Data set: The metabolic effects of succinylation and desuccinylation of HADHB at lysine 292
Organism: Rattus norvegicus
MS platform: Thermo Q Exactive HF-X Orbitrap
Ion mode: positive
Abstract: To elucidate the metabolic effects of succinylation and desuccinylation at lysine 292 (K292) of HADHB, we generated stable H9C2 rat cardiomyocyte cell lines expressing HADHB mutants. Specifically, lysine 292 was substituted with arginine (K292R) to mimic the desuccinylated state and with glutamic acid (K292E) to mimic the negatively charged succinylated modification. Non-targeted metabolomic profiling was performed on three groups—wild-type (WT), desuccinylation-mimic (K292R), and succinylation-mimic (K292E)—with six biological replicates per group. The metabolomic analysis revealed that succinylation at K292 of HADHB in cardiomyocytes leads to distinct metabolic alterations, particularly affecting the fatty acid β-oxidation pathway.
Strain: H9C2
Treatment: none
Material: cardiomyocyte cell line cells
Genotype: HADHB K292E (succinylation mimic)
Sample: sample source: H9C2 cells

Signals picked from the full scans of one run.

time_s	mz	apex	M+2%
336	222.169	7.1e6	-
336	351.274	5.2e6	-
336	371.239	5.2e6	-
336	373.255	3.2e6	-
336	297.132	2.5e6	-
336	111.519	2.2e6	-
336	165.051	1.7e6	-
336	152.107	1.5e6	-
336	759.837	1.4e6	-
336	236.957	1.3e6	-
336	99.513	1.3e6	-
336	130.159	1.2e6	-
336	139.075	1.2e6	-
337	323.262	2.8e6	-
337	233.105	2.7e6	-
337	274.228	2.4e6	-
337	129.070	1.8e6	-
337	95.044	1.5e6	-
337	110.025	1.3e6	-
337	207.175	1.2e6	-
337	760.410	9.9e5	-
337	115.965	9.4e5	-
337	136.940	9.2e5	-
338	256.264	7.9e6	-
338	139.988	6.4e6	-
338	340.282	5.6e6	-
338	79.573	5.2e6	-
338	79.576	3.4e6	-
338	102.536	3.4e6	-
338	235.191	3.4e6	-
338	701.553	2.0e6	-
338	257.171	2.0e6	-
338	418.263	1.5e6	-
338	123.041	1.5e6	-
338	239.106	1.3e6	-
338	96.922	1.3e6	-
338	243.100	1.2e6	-
338	79.827	1.1e6	-
339	410.311	1.1e7	-
339	113.017	4.9e6	-
339	393.284	3.7e6	-
339	179.143	2.5e6	-
339	79.990	1.9e6	-
339	133.530	1.5e6	-
339	120.966	1.3e6	-
339	415.267	1.2e6	-
339	79.824	1.1e6	-
339	717.592	9.7e5	-
339	132.065	9.5e5	-
339	285.289	9.0e6	-
339	181.028	8.6e6	-
339	111.523	6.5e6	-
339	109.522	3.8e6	-
339	334.294	3.8e6	-
339	217.143	2.9e6	-
339	114.017	2.0e6	-
339	665.236	1.6e6	-
339	223.170	1.4e6	-
339	121.023	1.2e6	-
339	171.138	9.7e5	-
339	151.062	8.9e5	-
340	221.154	2.1e6	-
340	454.337	1.9e6	-
340	657.277	1.7e6	-
340	90.580	1.6e6	-
340	171.076	1.3e6	-
340	748.520	1.1e6	-
340	522.229	9.2e5	-
341	199.001	1.0e7	-
341	94.046	8.7e6	-
341	384.310	7.5e6	-
341	367.289	5.1e6	-
341	90.507	4.8e6	-
341	428.336	3.3e6	-
341	158.986	3.2e6	-
341	132.035	2.9e6	-
341	750.536	2.8e6	-
341	731.610	2.5e6	-
341	123.049	1.3e6	-
341	101.071	1.2e6	-
341	720.552	1.0e6	-
341	143.034	9.5e5	-
342	122.547	9.2e6	-
342	90.055	4.7e6	-
342	307.247	4.7e6	-
342	329.230	4.1e6	-
342	279.217	3.0e6	-
342	296.242	2.4e6	-
342	283.188	1.8e6	-
342	291.217	1.8e6	-
342	707.536	1.5e6	-
342	90.583	1.1e6	-
342	215.983	1.1e6	-
342	99.044	1.0e6	-
342	411.315	2.3e6	-
342	198.017	1.7e6	-
342	202.969	1.3e6	-
342	313.200	1.1e6	-
343	192.138	1.0e7	-
343	240.232	8.0e6	-
